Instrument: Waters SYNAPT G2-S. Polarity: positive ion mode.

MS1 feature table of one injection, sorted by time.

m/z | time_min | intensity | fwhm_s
129.059 | 0.14 | 3.7e2 | 14
271.183 | 0.24 | 3.3e2 | 13
245.206 | 0.25 | 3.3e2 | 10
149.034 | 0.25 | 2.9e2 | 4
231.067 | 0.25 | 2.6e2 | 4
183.086 | 0.27 | 4.3e2 | 2
209.079 | 0.27 | 2.6e2 | 4
233.131 | 0.27 | 2.4e2 | 4
140.081 | 0.28 | 3.7e2 | 4
187.095 | 0.28 | 3.0e2 | 8
199.080 | 0.28 | 4.2e2 | 4
165.058 | 0.28 | 3.6e2 | 11
185.117 | 0.28 | 3.5e2 | 4
195.157 | 0.28 | 3.5e2 | 7
169.087 | 0.28 | 3.3e2 | 4
233.136 | 0.28 | 3.2e2 | 5
161.046 | 0.28 | 2.9e2 | 4
227.182 | 0.28 | 2.8e2 | 9
271.145 | 0.28 | 2.7e2 | 7
114.046 | 0.28 | 2.6e2 | 7
251.179 | 0.29 | 3.9e2 | 9
194.101 | 0.29 | 3.3e2 | 4
72.039 | 0.29 | 3.0e2 | 6
185.102 | 0.29 | 3.0e2 | 7
112.077 | 0.29 | 3.0e2 | 7
183.121 | 0.29 | 2.5e2 | 7
223.056 | 0.29 | 2.4e2 | 10
247.186 | 0.31 | 3.6e2 | 3
173.139 | 0.31 | 3.0e2 | 6
151.136 | 0.31 | 2.9e2 | 6
123.046 | 0.31 | 2.8e2 | 5
154.074 | 0.31 | 2.8e2 | 9
521.089 | 0.32 | 4.1e2 | 7
175.096 | 0.32 | 4.0e2 | 17
213.168 | 0.32 | 3.1e2 | 5
215.125 | 0.32 | 3.0e2 | 5
259.223 | 0.32 | 2.6e2 | 6
239.217 | 0.32 | 2.6e2 | 6
261.199 | 0.33 | 4.4e2 | 4
179.053 | 0.33 | 3.6e2 | 8
299.175 | 0.33 | 3.5e2 | 5
183.068 | 0.33 | 3.1e2 | 2
167.129 | 0.33 | 3.0e2 | 7
189.148 | 0.34 | 3.8e2 | 12
154.082 | 0.34 | 3.0e2 | 5
267.191 | 0.35 | 3.6e2 | 5
181.144 | 0.35 | 3.4e2 | 11
241.198 | 0.35 | 3.3e2 | 8
191.052 | 0.35 | 2.9e2 | 3
128.051 | 0.35 | 2.7e2 | 5
141.079 | 0.35 | 4.4e2 | 8
209.173 | 0.35 | 3.7e2 | 7
209.099 | 0.35 | 3.2e2 | 5
241.175 | 0.36 | 3.6e2 | 6
180.095 | 0.36 | 3.3e2 | 1
285.232 | 0.36 | 3.2e2 | 3
263.215 | 0.36 | 3.1e2 | 8
71.043 | 0.36 | 2.5e2 | 5
112.030 | 0.36 | 2.5e2 | 2
249.200 | 0.36 | 2.5e2 | 9
162.086 | 0.36 | 4.1e2 | 9
191.128 | 0.36 | 3.8e2 | 3
136.074 | 0.36 | 3.5e2 | 3
101.052 | 0.36 | 2.7e2 | 9
223.146 | 0.36 | 2.5e2 | 2
231.069 | 0.36 | 2.4e2 | 2
183.101 | 0.37 | 4.3e2 | 6
247.221 | 0.37 | 4.1e2 | 2
141.057 | 0.37 | 3.4e2 | 4
179.071 | 0.37 | 3.0e2 | 3
167.056 | 0.37 | 2.6e2 | 3
372.070 | 0.38 | 3.2e2 | 3
155.094 | 0.38 | 3.2e2 | 6
205.069 | 0.38 | 3.2e2 | 8
140.024 | 0.38 | 2.8e2 | 1
205.178 | 0.38 | 2.7e2 | 1
97.093 | 0.38 | 4.1e2 | 1
177.040 | 0.38 | 4.0e2 | 3
243.119 | 0.38 | 3.7e2 | 2
149.071 | 0.38 | 3.4e2 | 3
103.066 | 0.38 | 3.1e2 | 3
215.161 | 0.38 | 3.0e2 | 12
99.036 | 0.38 | 2.9e2 | 5
181.086 | 0.38 | 2.8e2 | 4
233.206 | 0.38 | 2.8e2 | 7
179.164 | 0.38 | 2.7e2 | 10
158.142 | 0.38 | 2.4e2 | 1
285.196 | 0.38 | 3.0e2 | 6
171.103 | 0.38 | 2.8e2 | 9
67.049 | 0.38 | 2.6e2 | 2
147.069 | 0.39 | 4.3e2 | 2
271.149 | 0.39 | 2.7e2 | 5
221.098 | 0.39 | 2.5e2 | 8
197.115 | 0.39 | 2.5e2 | 2
269.203 | 0.39 | 3.8e2 | 2
223.152 | 0.39 | 3.4e2 | 5
215.088 | 0.39 | 3.0e2 | 10
265.158 | 0.39 | 3.0e2 | 2
231.154 | 0.39 | 2.7e2 | 9
358.035 | 0.39 | 2.7e2 | 3
187.133 | 0.40 | 4.2e2 | 4
241.194 | 0.40 | 3.3e2 | 6
237.129 | 0.40 | 3.3e2 | 6
203.128 | 0.40 | 3.3e2 | 4
159.053 | 0.40 | 3.0e2 | 6
169.087 | 0.40 | 2.5e2 | 4
247.149 | 0.41 | 3.3e2 | 4
504.067 | 0.41 | 3.8e2 | 6
233.132 | 0.41 | 3.7e2 | 3
153.057 | 0.41 | 3.2e2 | 3
185.116 | 0.41 | 2.9e2 | 2
138.055 | 0.41 | 2.7e2 | 3
243.152 | 0.41 | 2.4e2 | 1
277.191 | 0.41 | 2.4e2 | 5
107.041 | 0.41 | 4.1e2 | 3
257.206 | 0.41 | 3.0e2 | 3
167.071 | 0.41 | 3.0e2 | 8
217.175 | 0.41 | 2.4e2 | 2
243.190 | 0.41 | 3.9e2 | 8
115.044 | 0.41 | 3.2e2 | 1
282.025 | 0.41 | 2.9e2 | 2
431.045 | 0.41 | 2.8e2 | 3
181.051 | 0.41 | 2.6e2 | 4
223.046 | 0.41 | 2.5e2 | 2
259.147 | 0.41 | 2.4e2 | 5
179.049 | 0.42 | 3.8e2 | 3
253.100 | 0.42 | 2.4e2 | 1
245.168 | 0.42 | 3.2e2 | 3
126.068 | 0.42 | 3.0e2 | 2
189.075 | 0.42 | 3.0e2 | 4
189.110 | 0.42 | 2.6e2 | 3
155.074 | 0.42 | 2.4e2 | 5
223.148 | 0.42 | 4.0e2 | 3
187.096 | 0.42 | 2.6e2 | 5
152.048 | 0.42 | 2.4e2 | 5
217.178 | 0.43 | 3.8e2 | 4
220.164 | 0.43 | 3.2e2 | 3
150.014 | 0.45 | 4.0e2 | 3
85.058 | 0.45 | 3.7e2 | 3
128.052 | 0.45 | 3.4e2 | 2
111.108 | 0.45 | 3.2e2 | 4
283.238 | 0.45 | 3.2e2 | 3
283.024 | 0.45 | 3.0e2 | 6
372.068 | 0.45 | 2.9e2 | 2
169.108 | 0.45 | 2.5e2 | 5
167.130 | 0.45 | 2.4e2 | 4
241.197 | 0.45 | 3.6e2 | 3
169.083 | 0.46 | 2.6e2 | 3
196.078 | 0.46 | 2.6e2 | 7
175.097 | 0.46 | 3.7e2 | 1
299.176 | 0.46 | 2.9e2 | 3
173.081 | 0.46 | 2.7e2 | 3
120.034 | 0.46 | 2.6e2 | 4
167.057 | 0.46 | 2.5e2 | 5
143.073 | 0.46 | 3.8e2 | 1
168.088 | 0.46 | 2.8e2 | 3
182.104 | 0.46 | 2.7e2 | 3
265.158 | 0.46 | 2.7e2 | 2
134.048 | 0.46 | 2.5e2 | 1
195.085 | 0.47 | 4.1e2 | 1
128.061 | 0.47 | 2.7e2 | 6
207.121 | 0.47 | 3.9e2 | 3
153.056 | 0.47 | 3.3e2 | 1
181.047 | 0.47 | 2.8e2 | 3
217.142 | 0.47 | 2.7e2 | 5
280.074 | 0.47 | 2.7e2 | 1
97.021 | 0.47 | 2.5e2 | 3
191.088 | 0.47 | 2.5e2 | 3
123.070 | 0.47 | 4.4e2 | 7
149.122 | 0.48 | 4.3e2 | 1
299.174 | 0.48 | 3.5e2 | 2
265.192 | 0.48 | 2.7e2 | 2
221.097 | 0.48 | 2.6e2 | 1
150.080 | 0.48 | 2.6e2 | 1
162.087 | 0.48 | 2.4e2 | 2
110.051 | 0.48 | 2.4e2 | 1
357.037 | 0.48 | 4.4e2 | 3
179.128 | 0.48 | 4.4e2 | 1
159.125 | 0.48 | 3.7e2 | 5
158.141 | 0.48 | 2.7e2 | 1
265.230 | 0.48 | 2.6e2 | 1
164.065 | 0.48 | 2.5e2 | 3
106.029 | 0.48 | 2.5e2 | 1
251.145 | 0.48 | 3.8e2 | 2
138.043 | 0.48 | 3.9e2 | 5
127.065 | 0.48 | 3.2e2 | 2
141.043 | 0.48 | 2.6e2 | 9
107.040 | 0.48 | 2.6e2 | 2
112.031 | 0.48 | 2.4e2 | 3
161.047 | 0.49 | 3.9e2 | 3
95.042 | 0.49 | 3.7e2 | 4
237.201 | 0.49 | 3.7e2 | 2
340.985 | 0.49 | 3.7e2 | 2
234.166 | 0.49 | 2.9e2 | 4
245.207 | 0.49 | 2.5e2 | 2
232.969 | 0.49 | 3.4e2 | 2
181.070 | 0.49 | 3.1e2 | 3
205.069 | 0.49 | 2.6e2 | 4
89.053 | 0.49 | 2.5e2 | 5
229.137 | 0.49 | 2.4e2 | 1
125.071 | 0.49 | 4.1e2 | 1
255.209 | 0.49 | 2.8e2 | 2
211.152 | 0.49 | 2.7e2 | 1
195.121 | 0.50 | 4.2e2 | 1
147.104 | 0.50 | 3.9e2 | 2
235.113 | 0.50 | 2.8e2 | 1
171.087 | 0.50 | 2.4e2 | 3
141.079 | 0.50 | 3.2e2 | 1
287.214 | 0.50 | 2.7e2 | 4
191.128 | 0.50 | 4.4e2 | 2
233.137 | 0.50 | 4.1e2 | 1
69.064 | 0.50 | 3.9e2 | 3
162.042 | 0.50 | 3.8e2 | 1
170.081 | 0.50 | 3.6e2 | 2
219.121 | 0.50 | 3.3e2 | 2
243.189 | 0.50 | 2.8e2 | 1
220.164 | 0.51 | 3.6e2 | 3
267.185 | 0.51 | 2.5e2 | 3
218.091 | 0.51 | 2.5e2 | 2
233.133 | 0.51 | 2.5e2 | 2
185.118 | 0.51 | 3.2e2 | 1
169.088 | 0.51 | 3.0e2 | 1
165.114 | 0.51 | 2.7e2 | 1
115.041 | 0.51 | 2.5e2 | 2
261.201 | 0.51 | 2.4e2 | 3
266.977 | 0.51 | 3.8e2 | 1
251.180 | 0.51 | 2.7e2 | 1
191.164 | 0.51 | 3.6e2 | 4
373.068 | 0.51 | 2.6e2 | 5
289.190 | 0.51 | 2.5e2 | 2
174.113 | 0.51 | 2.4e2 | 3
233.170 | 0.52 | 2.9e2 | 1
143.096 | 0.52 | 3.8e2 | 1
171.124 | 0.52 | 3.4e2 | 2
237.128 | 0.52 | 3.0e2 | 5
414.999 | 0.52 | 2.8e2 | 6
194.101 | 0.52 | 4.1e2 | 1
178.116 | 0.52 | 3.4e2 | 1
257.204 | 0.52 | 2.6e2 | 2
151.135 | 0.53 | 3.0e2 | 2
209.041 | 0.53 | 2.9e2 | 2
245.208 | 0.53 | 2.8e2 | 1
199.164 | 0.53 | 4.0e2 | 1
223.045 | 0.53 | 3.3e2 | 1
259.220 | 0.53 | 3.1e2 | 5
233.134 | 0.53 | 3.0e2 | 1
133.052 | 0.53 | 2.9e2 | 2
171.100 | 0.53 | 2.8e2 | 2
243.192 | 0.53 | 2.4e2 | 3
138.043 | 0.53 | 3.8e2 | 1
251.178 | 0.53 | 3.0e2 | 2
187.096 | 0.53 | 2.9e2 | 1
247.222 | 0.53 | 2.9e2 | 1
203.163 | 0.54 | 4.0e2 | 1
137.048 | 0.54 | 3.7e2 | 2
301.189 | 0.54 | 3.2e2 | 2
273.196 | 0.54 | 2.9e2 | 1
173.140 | 0.54 | 2.8e2 | 1
124.038 | 0.54 | 2.5e2 | 2
205.103 | 0.54 | 2.4e2 | 1
220.163 | 0.54 | 3.3e2 | 3
162.084 | 0.54 | 2.9e2 | 1
265.193 | 0.54 | 2.5e2 | 1
143.094 | 0.54 | 2.4e2 | 2
127.065 | 0.54 | 4.3e2 | 1
431.048 | 0.54 | 4.3e2 | 4
277.195 | 0.54 | 3.3e2 | 1
287.176 | 0.54 | 2.9e2 | 3
169.051 | 0.54 | 2.4e2 | 1
125.087 | 0.55 | 3.7e2 | 2
163.134 | 0.55 | 3.5e2 | 3
285.197 | 0.55 | 3.4e2 | 2
431.053 | 0.55 | 3.3e2 | 2
219.193 | 0.55 | 3.0e2 | 1
341.989 | 0.55 | 2.4e2 | 1
150.080 | 0.55 | 2.8e2 | 2
175.097 | 0.55 | 3.4e2 | 4
271.219 | 0.55 | 3.1e2 | 2
187.059 | 0.55 | 3.1e2 | 1
249.199 | 0.55 | 2.9e2 | 1
241.193 | 0.55 | 2.7e2 | 1
191.054 | 0.55 | 2.6e2 | 6
199.022 | 0.55 | 2.4e2 | 2
173.118 | 0.56 | 4.3e2 | 1
145.053 | 0.56 | 3.5e2 | 1
138.055 | 0.56 | 3.3e2 | 1
83.079 | 0.56 | 3.2e2 | 2
261.197 | 0.56 | 2.8e2 | 1
83.043 | 0.56 | 2.8e2 | 3
124.030 | 0.56 | 2.8e2 | 1
273.235 | 0.56 | 2.4e2 | 2
179.055 | 0.56 | 3.9e2 | 1
139.064 | 0.56 | 3.9e2 | 2
234.165 | 0.56 | 3.1e2 | 1
255.211 | 0.56 | 3.0e2 | 1
186.169 | 0.56 | 3.0e2 | 1
263.179 | 0.56 | 3.9e2 | 2
85.058 | 0.56 | 2.8e2 | 1
187.133 | 0.57 | 3.1e2 | 2
268.955 | 0.57 | 2.9e2 | 1
225.131 | 0.57 | 2.8e2 | 2
155.074 | 0.57 | 2.8e2 | 2
181.143 | 0.57 | 2.7e2 | 4
175.060 | 0.57 | 2.4e2 | 4
145.089 | 0.57 | 4.1e2 | 1
169.072 | 0.57 | 4.1e2 | 2
155.093 | 0.57 | 3.2e2 | 2
129.060 | 0.57 | 2.9e2 | 3
267.189 | 0.57 | 2.5e2 | 6
219.120 | 0.57 | 2.5e2 | 1
227.158 | 0.57 | 2.5e2 | 2
133.054 | 0.57 | 3.9e2 | 3
271.145 | 0.57 | 2.9e2 | 3
169.087 | 0.57 | 2.4e2 | 1
181.070 | 0.58 | 4.2e2 | 3
176.056 | 0.58 | 3.5e2 | 1
127.065 | 0.58 | 2.9e2 | 3
340.986 | 0.58 | 2.8e2 | 4
299.172 | 0.58 | 2.5e2 | 2
95.041 | 0.58 | 4.4e2 | 2
195.085 | 0.58 | 4.3e2 | 1
181.108 | 0.58 | 3.4e2 | 1
115.044 | 0.58 | 3.1e2 | 2
520.093 | 0.58 | 2.9e2 | 5
273.198 | 0.58 | 2.8e2 | 2
233.170 | 0.58 | 2.7e2 | 2
123.045 | 0.58 | 2.5e2 | 3
171.122 | 0.58 | 2.4e2 | 1
147.030 | 0.59 | 4.4e2 | 4
165.114 | 0.59 | 4.1e2 | 2
253.157 | 0.59 | 3.7e2 | 1
147.105 | 0.59 | 3.7e2 | 3
189.111 | 0.59 | 3.3e2 | 2
245.205 | 0.59 | 3.2e2 | 4
221.170 | 0.59 | 2.9e2 | 7
521.090 | 0.59 | 2.8e2 | 1
97.056 | 0.59 | 2.6e2 | 2
178.117 | 0.59 | 2.6e2 | 1
431.048 | 0.59 | 3.9e2 | 2
159.066 | 0.59 | 3.6e2 | 1
197.101 | 0.59 | 3.3e2 | 3
69.064 | 0.59 | 3.0e2 | 2
99.036 | 0.59 | 2.8e2 | 3
154.073 | 0.59 | 2.7e2 | 1
179.048 | 0.59 | 3.7e2 | 1
195.122 | 0.59 | 3.6e2 | 5
135.033 | 0.59 | 3.0e2 | 6
283.025 | 0.60 | 2.9e2 | 3
231.191 | 0.60 | 4.4e2 | 1
93.062 | 0.60 | 4.2e2 | 2
372.070 | 0.60 | 3.8e2 | 1
107.040 | 0.60 | 3.2e2 | 2
217.139 | 0.60 | 2.9e2 | 2
97.093 | 0.60 | 2.8e2 | 4
136.011 | 0.60 | 2.7e2 | 3
199.162 | 0.60 | 2.4e2 | 1
269.202 | 0.60 | 4.1e2 | 1
145.089 | 0.60 | 3.9e2 | 1
117.060 | 0.60 | 3.4e2 | 2
217.177 | 0.60 | 3.2e2 | 1
141.058 | 0.60 | 3.2e2 | 1
237.129 | 0.60 | 2.8e2 | 1
189.075 | 0.60 | 4.0e2 | 1
446.079 | 0.60 | 3.4e2 | 1
219.028 | 0.60 | 3.0e2 | 3
257.204 | 0.60 | 2.7e2 | 3
164.066 | 0.61 | 3.4e2 | 1
129.057 | 0.61 | 2.8e2 | 4
167.129 | 0.61 | 2.4e2 | 5
181.107 | 0.61 | 4.4e2 | 2
180.093 | 0.61 | 3.1e2 | 1
171.067 | 0.61 | 2.7e2 | 2
282.025 | 0.61 | 4.3e2 | 1
504.066 | 0.61 | 4.2e2 | 5
177.148 | 0.61 | 3.7e2 | 4
207.155 | 0.61 | 3.5e2 | 2
143.095 | 0.61 | 2.6e2 | 1
237.202 | 0.61 | 2.6e2 | 3
183.084 | 0.61 | 2.5e2 | 2
162.085 | 0.61 | 2.4e2 | 2
125.072 | 0.62 | 2.8e2 | 2
220.161 | 0.62 | 4.0e2 | 1
229.177 | 0.62 | 3.2e2 | 2
447.078 | 0.62 | 3.0e2 | 3
205.176 | 0.62 | 2.8e2 | 1
220.155 | 0.62 | 2.5e2 | 2
125.085 | 0.63 | 3.8e2 | 3
265.192 | 0.63 | 3.2e2 | 3
145.110 | 0.63 | 2.7e2 | 6
243.191 | 0.63 | 2.6e2 | 4
126.066 | 0.63 | 2.5e2 | 1
139.027 | 0.63 | 3.1e2 | 4
219.191 | 0.63 | 2.8e2 | 1
233.134 | 0.63 | 2.9e2 | 3
237.127 | 0.63 | 2.6e2 | 4
219.029 | 0.63 | 2.6e2 | 3
223.044 | 0.63 | 4.2e2 | 3
223.150 | 0.63 | 4.1e2 | 6
253.156 | 0.63 | 3.2e2 | 2
107.041 | 0.63 | 3.2e2 | 2
